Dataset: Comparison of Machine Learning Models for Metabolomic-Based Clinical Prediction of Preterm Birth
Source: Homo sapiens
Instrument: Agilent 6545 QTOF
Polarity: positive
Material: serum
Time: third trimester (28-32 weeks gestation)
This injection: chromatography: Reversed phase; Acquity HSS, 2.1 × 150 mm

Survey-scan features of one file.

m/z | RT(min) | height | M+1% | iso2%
507.275 | 5.87 | 2.4e3 | - | -
295.114 | 5.87 | 1.7e3 | - | -
203.066 | 5.87 | 1.5e3 | - | -
351.134 | 5.87 | 3.8e3 | 15 | -
239.088 | 5.87 | 1.9e3 | - | -
239.125 | 5.89 | 5.2e3 | - | -
241.104 | 5.89 | 4.2e3 | 10 | -
329.192 | 5.89 | 3.0e3 | 15 | -
283.151 | 5.89 | 2.1e3 | 18 | -
265.103 | 5.89 | 1.7e3 | - | -
259.151 | 5.89 | 1.1e3 | - | -
582.352 | 5.90 | 1.8e3 | - | -
376.237 | 5.90 | 1.2e3 | - | -
576.393 | 5.90 | 1.2e3 | - | -
179.599 | 5.90 | 1.0e3 | 34 | -
211.095 | 5.90 | 9.4e2 | - | -
221.114 | 5.91 | 5.2e3 | - | -
105.052 | 5.91 | 1.3e3 | - | -
156.138 | 5.92 | 2.5e3 | 12 | -
551.302 | 5.92 | 1.9e3 | - | -
405.227 | 5.92 | 1.8e3 | 37 | -
285.129 | 5.92 | 1.2e3 | - | -
355.125 | 5.93 | 2.8e3 | 16 | -
301.117 | 5.94 | 9.3e2 | - | -
625.375 | 5.95 | 5.9e3 | 26 | 7
179.104 | 5.95 | 3.9e3 | 11 | -
273.166 | 5.95 | 3.8e3 | 11 | -
343.172 | 5.95 | 1.5e3 | 23 | -
149.060 | 5.96 | 1.2e3 | - | -
464.190 | 5.96 | 8.8e2 | - | -
427.239 | 5.96 | 1.4e3 | 46 | -
279.156 | 5.96 | 1.2e3 | - | -
115.998 | 5.97 | 1.4e3 | - | -
327.176 | 5.97 | 2.1e3 | 15 | -
414.304 | 5.98 | 9.6e2 | - | -
139.111 | 5.99 | 2.7e3 | - | -
219.097 | 5.99 | 1.4e3 | - | -
287.183 | 5.99 | 1.0e3 | - | -
261.108 | 5.99 | 9.2e2 | - | -
195.098 | 5.99 | 2.6e3 | 13 | -
157.122 | 5.99 | 1.3e3 | - | -
242.114 | 5.99 | 9.7e2 | - | -
243.156 | 6.00 | 2.0e3 | 14 | -
144.138 | 6.00 | 1.5e3 | - | -
262.140 | 6.00 | 1.3e3 | - | -
288.216 | 6.00 | 1.1e3 | - | -
283.114 | 6.01 | 1.4e3 | - | -
449.254 | 6.01 | 1.1e3 | 48 | -
595.328 | 6.02 | 1.5e3 | 35 | -
669.401 | 6.02 | 3.2e3 | - | -
265.187 | 6.02 | 1.1e3 | - | -
346.195 | 6.04 | 2.4e3 | 35 | -
149.023 | 6.04 | 2.4e3 | - | -
295.150 | 6.04 | 1.7e3 | - | -
271.150 | 6.05 | 4.1e3 | 14 | -
295.189 | 6.05 | 3.1e3 | - | -
123.080 | 6.05 | 1.3e3 | - | -
670.404 | 6.05 | 8.9e2 | - | -
181.122 | 6.06 | 6.2e3 | 11 | -
458.330 | 6.06 | 1.2e3 | 27 | -
471.265 | 6.06 | 8.7e2 | 51 | -
341.156 | 6.06 | 2.3e3 | 16 | -
368.208 | 6.07 | 3.3e3 | 33 | -
352.172 | 6.07 | 1.2e3 | - | -
639.354 | 6.07 | 1.1e3 | 34 | -
108.051 | 6.07 | 9.9e2 | - | -
713.427 | 6.08 | 1.8e3 | 29 | -
177.148 | 6.08 | 1.8e3 | - | -
223.093 | 6.08 | 1.8e3 | - | -
247.153 | 6.09 | 4.9e3 | 14 | -
143.054 | 6.09 | 3.2e3 | - | -
235.130 | 6.09 | 1.8e3 | - | -
327.141 | 6.09 | 1.6e3 | - | -
291.117 | 6.10 | 5.8e3 | 12 | -
163.567 | 6.10 | 4.3e3 | 18 | -
313.161 | 6.10 | 1.9e3 | 19 | -
261.105 | 6.10 | 1.5e3 | - | -
370.154 | 6.10 | 1.0e3 | - | -
537.262 | 6.10 | 9.7e2 | - | -
215.058 | 6.10 | 9.1e2 | - | -
296.185 | 6.10 | 8.8e2 | - | -
317.192 | 6.10 | 2.1e3 | 20 | -
387.198 | 6.11 | 1.3e3 | 19 | -
337.124 | 6.11 | 1.2e3 | - | -
236.126 | 6.11 | 1.2e3 | - | -
172.133 | 6.12 | 1.9e3 | - | -
502.357 | 6.12 | 1.4e3 | 29 | -
287.146 | 6.13 | 1.3e3 | - | -
231.060 | 6.13 | 1.2e3 | - | -
271.149 | 6.13 | 4.2e3 | 14 | -
192.100 | 6.13 | 1.6e3 | - | -
255.120 | 6.14 | 4.5e3 | - | -
390.221 | 6.14 | 3.2e3 | 11 | -
253.140 | 6.14 | 1.8e3 | 20 | -
178.086 | 6.14 | 1.0e3 | - | -
508.315 | 6.15 | 2.3e3 | - | -
433.239 | 6.15 | 1.2e3 | - | -
387.743 | 6.15 | 8.6e2 | 43 | -
141.554 | 6.16 | 2.5e3 | - | -
185.117 | 6.16 | 2.2e3 | - | -
295.114 | 6.16 | 1.4e3 | - | -
390.723 | 6.16 | 1.0e3 | - | -
247.092 | 6.16 | 8.5e2 | - | -
315.177 | 6.17 | 1.7e3 | 17 | -
339.176 | 6.17 | 1.4e3 | - | -
412.736 | 6.17 | 1.1e3 | - | -
285.096 | 6.18 | 3.8e3 | 12 | -
171.101 | 6.18 | 1.5e3 | - | -
211.093 | 6.20 | 5.4e3 | 9 | -
412.234 | 6.20 | 2.3e3 | - | -
347.159 | 6.20 | 1.6e3 | 28 | -
409.756 | 6.20 | 9.3e2 | 46 | -
431.223 | 6.20 | 8.5e2 | 28 | -
303.119 | 6.20 | 6.2e3 | 15 | -
233.075 | 6.20 | 3.0e3 | - | -
134.546 | 6.20 | 1.9e3 | - | -
477.265 | 6.20 | 1.7e3 | - | -
227.059 | 6.20 | 1.5e3 | - | -
546.383 | 6.20 | 1.4e3 | 27 | -
265.140 | 6.21 | 1.9e3 | - | -
125.541 | 6.21 | 1.0e3 | - | -
147.080 | 6.21 | 1.2e3 | - | -
302.231 | 6.22 | 4.4e3 | 20 | -
318.130 | 6.22 | 8.5e2 | - | -
434.247 | 6.22 | 2.1e3 | - | -
312.178 | 6.22 | 9.1e2 | - | -
233.114 | 6.23 | 2.1e3 | 15 | -
361.218 | 6.23 | 1.5e3 | 20 | -
590.409 | 6.24 | 1.1e3 | - | -
249.109 | 6.25 | 2.3e3 | - | -
434.749 | 6.25 | 9.0e2 | - | -
221.114 | 6.26 | 4.6e3 | 13 | -
237.109 | 6.27 | 3.0e3 | 15 | -
341.192 | 6.27 | 1.5e3 | - | -
231.097 | 6.27 | 1.1e3 | - | -
305.134 | 6.27 | 1.1e3 | - | -
521.291 | 6.28 | 1.8e3 | - | -
456.260 | 6.28 | 1.5e3 | 48 | -
205.083 | 6.29 | 1.9e3 | - | -
291.203 | 6.29 | 1.2e3 | - | -
640.394 | 6.29 | 1.8e3 | 26 | -
355.171 | 6.29 | 1.5e3 | 19 | -
359.202 | 6.29 | 8.6e2 | - | -
478.273 | 6.31 | 1.3e3 | - | -
267.120 | 6.31 | 4.4e3 | 12 | -
281.135 | 6.31 | 4.0e3 | 13 | -
303.119 | 6.32 | 3.9e3 | 18 | -
291.119 | 6.32 | 1.9e3 | - | -
149.059 | 6.33 | 1.9e3 | - | -
242.175 | 6.33 | 1.2e3 | - | -
223.093 | 6.33 | 1.5e3 | - | -
247.129 | 6.33 | 1.0e3 | - | -
339.176 | 6.34 | 2.3e3 | 21 | -
247.093 | 6.34 | 2.0e3 | 16 | -
114.520 | 6.34 | 9.1e2 | - | -
499.249 | 6.34 | 1.2e3 | - | -
133.065 | 6.34 | 1.2e3 | - | -
239.125 | 6.34 | 1.1e3 | - | -
363.215 | 6.36 | 3.9e3 | 26 | -
684.420 | 6.36 | 1.1e3 | 29 | -
323.145 | 6.36 | 9.0e2 | - | -
353.203 | 6.37 | 2.9e3 | 36 | -
209.114 | 6.38 | 3.6e3 | 14 | -
299.145 | 6.38 | 1.4e3 | - | -
500.286 | 6.38 | 9.8e2 | - | -
252.156 | 6.38 | 4.6e3 | 17 | -
683.417 | 6.38 | 3.8e3 | - | -
279.156 | 6.38 | 1.7e3 | - | -
565.317 | 6.38 | 1.6e3 | - | -
230.174 | 6.38 | 9.4e2 | - | -
212.164 | 6.39 | 1.1e3 | - | -
222.146 | 6.39 | 3.4e3 | - | -
235.094 | 6.39 | 2.5e3 | 12 | -
256.129 | 6.39 | 1.5e3 | - | -
113.559 | 6.40 | 1.4e3 | - | -
190.086 | 6.40 | 1.1e3 | - | -
609.343 | 6.41 | 1.6e3 | - | -
375.216 | 6.41 | 3.9e3 | 36 | -
197.115 | 6.41 | 1.1e3 | - | -
727.442 | 6.42 | 2.0e3 | - | -
202.082 | 6.43 | 8.5e2 | - | -
285.129 | 6.43 | 9.8e2 | - | -
134.096 | 6.44 | 3.2e3 | 12 | -
252.123 | 6.44 | 1.3e3 | - | -
315.177 | 6.44 | 6.3e3 | 13 | -
397.731 | 6.44 | 1.3e3 | - | -
293.135 | 6.45 | 2.9e3 | 12 | -
243.156 | 6.45 | 2.8e3 | 13 | -
277.140 | 6.45 | 2.2e3 | - | -
397.229 | 6.46 | 4.1e3 | - | -
268.224 | 6.46 | 3.0e3 | 17 | -
195.099 | 6.46 | 2.9e3 | 11 | -
394.751 | 6.46 | 1.0e3 | - | -
653.369 | 6.47 | 1.4e3 | - | -
341.193 | 6.47 | 1.7e3 | 19 | -
250.141 | 6.48 | 3.4e3 | - | -
228.159 | 6.48 | 1.1e3 | - | -
771.469 | 6.48 | 9.7e2 | - | -
191.104 | 6.48 | 5.5e3 | - | -
340.208 | 6.49 | 3.5e3 | - | -
238.143 | 6.49 | 8.7e2 | - | -
367.135 | 6.49 | 4.5e3 | 16 | -
202.216 | 6.50 | 8.9e2 | - | -
433.275 | 6.50 | 3.3e3 | 23 | -
416.764 | 6.50 | 1.3e3 | 41 | -
314.231 | 6.50 | 1.1e3 | - | -
697.395 | 6.50 | 9.1e2 | 37 | -
419.242 | 6.51 | 3.4e3 | 41 | -
339.176 | 6.52 | 5.4e3 | 16 | -
214.143 | 6.52 | 3.8e3 | 13 | -
216.195 | 6.52 | 1.5e3 | - | -
302.031 | 6.53 | 1.0e3 | - | -
477.302 | 6.53 | 5.7e3 | 19 | -
219.174 | 6.53 | 1.9e3 | - | -
438.777 | 6.53 | 1.3e3 | 40 | -
382.205 | 6.55 | 1.2e3 | - | -
441.255 | 6.56 | 3.3e3 | 38 | -
237.145 | 6.56 | 3.3e3 | - | -
287.182 | 6.56 | 3.0e3 | 15 | -
235.094 | 6.56 | 1.2e3 | - | -
280.187 | 6.57 | 9.5e2 | - | -
463.268 | 6.57 | 2.5e3 | 43 | -
291.119 | 6.57 | 1.9e3 | - | -
404.219 | 6.57 | 1.2e3 | 48 | -
262.237 | 6.58 | 1.3e3 | - | -
460.790 | 6.58 | 8.6e2 | 59 | -
121.089 | 6.58 | 4.1e3 | - | -
205.122 | 6.59 | 4.7e3 | 15 | -
122.096 | 6.59 | 2.4e3 | - | -
267.119 | 6.60 | 3.0e3 | 16 | -
485.281 | 6.60 | 1.6e3 | - | -
278.136 | 6.60 | 9.2e2 | - | -
516.372 | 6.60 | 9.1e2 | - | -
295.150 | 6.61 | 5.6e3 | 13 | -
263.124 | 6.61 | 2.7e3 | 17 | -
193.120 | 6.61 | 3.7e3 | - | -
522.331 | 6.61 | 1.6e3 | 22 | -
243.158 | 6.62 | 6.0e3 | 14 | -
305.133 | 6.62 | 2.8e3 | 15 | -
150.062 | 6.62 | 1.5e3 | - | -
299.116 | 6.62 | 9.5e2 | - | -
485.783 | 6.62 | 9.5e2 | - | -
255.156 | 6.63 | 6.2e3 | 13 | -
261.169 | 6.63 | 5.7e3 | 13 | -
170.575 | 6.63 | 3.2e3 | 22 | -
560.398 | 6.63 | 9.9e2 | - | -
157.084 | 6.63 | 8.7e2 | - | -
507.294 | 6.63 | 1.4e3 | - | -
426.232 | 6.63 | 9.5e2 | - | -
331.208 | 6.64 | 4.9e3 | 13 | -
214.143 | 6.64 | 4.6e3 | 13 | -
566.357 | 6.64 | 1.9e3 | 20 | -
269.114 | 6.65 | 2.0e3 | 24 | -
352.172 | 6.65 | 1.3e3 | - | -
604.424 | 6.65 | 9.9e2 | 30 | -
285.130 | 6.65 | 8.6e2 | - | -
507.795 | 6.65 | 8.5e2 | - | -
278.172 | 6.66 | 2.5e3 | 16 | -
256.189 | 6.66 | 2.4e3 | 14 | -
281.135 | 6.66 | 1.7e3 | - | -
310.197 | 6.66 | 1.0e3 | - | -
231.098 | 6.68 | 1.4e3 | - | -
241.176 | 6.68 | 9.8e2 | - | -
311.145 | 6.68 | 8.5e2 | - | -
209.116 | 6.69 | 2.3e3 | 15 | -
257.135 | 6.69 | 1.2e3 | - | -
529.307 | 6.69 | 1.0e3 | - | -
183.101 | 6.70 | 1.8e3 | - | -
123.080 | 6.70 | 1.3e3 | - | -
285.166 | 6.70 | 2.4e3 | 15 | -
654.409 | 6.70 | 1.7e3 | - | -
315.263 | 6.70 | 1.4e3 | - | -
170.154 | 6.71 | 2.1e3 | - | -
313.161 | 6.71 | 8.6e2 | - | -
248.128 | 6.72 | 1.1e3 | - | -
697.433 | 6.73 | 4.0e3 | 28 | 7
375.234 | 6.73 | 3.9e3 | 21 | -
263.161 | 6.75 | 1.1e3 | - | -
360.211 | 6.76 | 3.3e3 | 34 | -
301.161 | 6.76 | 1.8e3 | - | -
208.132 | 6.76 | 9.3e2 | - | -
269.171 | 6.76 | 1.9e3 | - | -
247.130 | 6.76 | 1.4e3 | - | -
406.218 | 6.76 | 1.3e3 | - | -
741.458 | 6.77 | 2.1e3 | 38 | -
340.210 | 6.77 | 1.4e3 | - | -
579.333 | 6.78 | 1.1e3 | - | -
148.562 | 6.78 | 9.1e2 | - | -
297.130 | 6.78 | 5.7e3 | 14 | -
382.224 | 6.78 | 4.4e3 | 38 | -
237.145 | 6.78 | 3.4e3 | - | -
261.108 | 6.78 | 2.6e3 | 13 | -
323.182 | 6.78 | 2.1e3 | - | -
158.153 | 6.78 | 1.0e3 | - | -
329.192 | 6.79 | 2.3e3 | 18 | -
401.759 | 6.79 | 1.1e3 | - | -
404.237 | 6.79 | 4.6e3 | 43 | -
237.109 | 6.79 | 2.7e3 | 13 | -
334.236 | 6.79 | 1.0e3 | - | -
419.259 | 6.80 | 2.1e3 | 24 | -
142.122 | 6.80 | 9.8e2 | - | -
379.746 | 6.80 | 9.7e2 | - | -
393.245 | 6.80 | 9.3e2 | - | -
193.119 | 6.81 | 3.4e3 | - | -
785.484 | 6.81 | 1.1e3 | 42 | -
128.951 | 6.81 | 1.7e3 | - | -
267.120 | 6.82 | 3.7e3 | 17 | -
415.259 | 6.82 | 8.6e2 | 41 | -
426.250 | 6.82 | 4.3e3 | 39 | -
277.104 | 6.82 | 2.9e3 | 13 | -
423.772 | 6.82 | 1.6e3 | 37 | -
249.145 | 6.82 | 1.6e3 | 20 | -
217.080 | 6.82 | 1.2e3 | - | -
126.549 | 6.82 | 1.0e3 | - | -
210.147 | 6.82 | 1.0e3 | - | -
231.098 | 6.82 | 1.0e3 | - | -
623.359 | 6.83 | 1.2e3 | - | -
234.110 | 6.84 | 1.1e3 | - | -
229.142 | 6.84 | 9.7e2 | - | -
294.167 | 6.84 | 1.2e3 | - | -
448.263 | 6.85 | 3.6e3 | 47 | -
271.189 | 6.85 | 1.9e3 | 18 | -
345.187 | 6.85 | 1.5e3 | - | -
292.189 | 6.85 | 1.4e3 | 29 | -
211.596 | 6.85 | 8.8e2 | - | -
219.174 | 6.85 | 1.4e3 | - | -
289.200 | 6.85 | 1.1e3 | - | -
667.385 | 6.85 | 1.0e3 | 38 | -
463.285 | 6.86 | 1.1e3 | - | -
445.785 | 6.86 | 1.3e3 | 47 | -
164.077 | 6.86 | 1.3e3 | - | -
367.201 | 6.87 | 9.3e2 | - | -
470.276 | 6.87 | 3.2e3 | 16 | -
467.798 | 6.87 | 1.3e3 | 48 | -
327.177 | 6.89 | 6.3e3 | - | -
492.289 | 6.89 | 2.4e3 | 20 | -
389.213 | 6.89 | 2.2e3 | 13 | -
470.778 | 6.89 | 1.6e3 | 32 | -
315.177 | 6.89 | 8.8e2 | - | -
242.175 | 6.90 | 5.8e3 | 12 | -
369.141 | 6.90 | 1.5e3 | 25 | -
337.124 | 6.90 | 2.8e3 | 20 | -
489.811 | 6.90 | 9.0e2 | - | -
349.161 | 6.91 | 1.1e3 | - | -
325.161 | 6.91 | 9.8e2 | - | -
473.234 | 6.91 | 8.6e2 | - | -
262.141 | 6.91 | 1.4e3 | - | -
373.218 | 6.91 | 1.3e3 | - | -
293.171 | 6.91 | 1.2e3 | - | -
492.791 | 6.91 | 1.1e3 | - | -
223.131 | 6.91 | 1.0e3 | - | -
219.097 | 6.91 | 9.6e2 | - | -
195.137 | 6.92 | 4.1e3 | 14 | -
230.175 | 6.92 | 2.0e3 | - | -
301.197 | 6.92 | 1.0e3 | - | -
215.164 | 6.92 | 8.6e2 | - | -
132.549 | 6.92 | 6.0e3 | - | -
157.122 | 6.92 | 5.7e3 | 9 | -
282.101 | 6.92 | 3.0e3 | - | -
458.158 | 6.92 | 1.8e3 | - | -
167.065 | 6.92 | 1.1e3 | - | -
355.171 | 6.92 | 9.5e2 | - | -
97.101 | 6.92 | 9.1e2 | - | -
257.047 | 6.92 | 8.4e2 | - | -
203.127 | 6.93 | 4.5e3 | 10 | -
471.193 | 6.93 | 4.2e3 | 20 | -
153.091 | 6.93 | 3.3e3 | 9 | -
112.036 | 6.93 | 2.8e3 | - | -
107.086 | 6.93 | 2.7e3 | - | -
302.044 | 6.93 | 2.4e3 | - | -
287.080 | 6.93 | 2.2e3 | - | -
465.176 | 6.93 | 1.7e3 | - | -
459.164 | 6.93 | 1.1e3 | - | -
367.171 | 6.93 | 1.0e3 | - | -
271.151 | 6.93 | 9.9e2 | - | -
511.824 | 6.93 | 8.5e2 | 52 | -
142.056 | 6.94 | 3.0e3 | - | -
490.273 | 6.94 | 2.4e3 | 25 | -
298.073 | 6.94 | 2.1e3 | 12 | 38
288.154 | 6.94 | 2.0e3 | - | -
411.227 | 6.94 | 1.3e3 | 39 | -
212.020 | 6.94 | 5.5e3 | 9 | 10
135.080 | 6.94 | 4.2e3 | 10 | -
198.185 | 6.94 | 1.9e3 | - | -
91.054 | 6.94 | 1.3e3 | - | -
149.540 | 6.94 | 8.5e2 | - | -
223.094 | 6.95 | 3.4e3 | - | -
433.240 | 6.95 | 1.5e3 | 20 | -
536.315 | 6.95 | 1.3e3 | - | -
241.119 | 6.95 | 2.3e3 | 19 | -
514.302 | 6.95 | 1.7e3 | 56 | -
295.151 | 6.96 | 3.8e3 | 13 | -
251.161 | 6.96 | 3.1e3 | - | -
339.176 | 6.96 | 2.2e3 | 17 | -
558.328 | 6.96 | 1.1e3 | - | -
293.099 | 6.96 | 9.3e2 | - | -
316.247 | 6.97 | 2.9e3 | 17 | -
279.038 | 6.97 | 2.5e3 | - | -
423.197 | 6.97 | 2.4e3 | 17 | -
163.038 | 6.97 | 1.3e3 | - | -
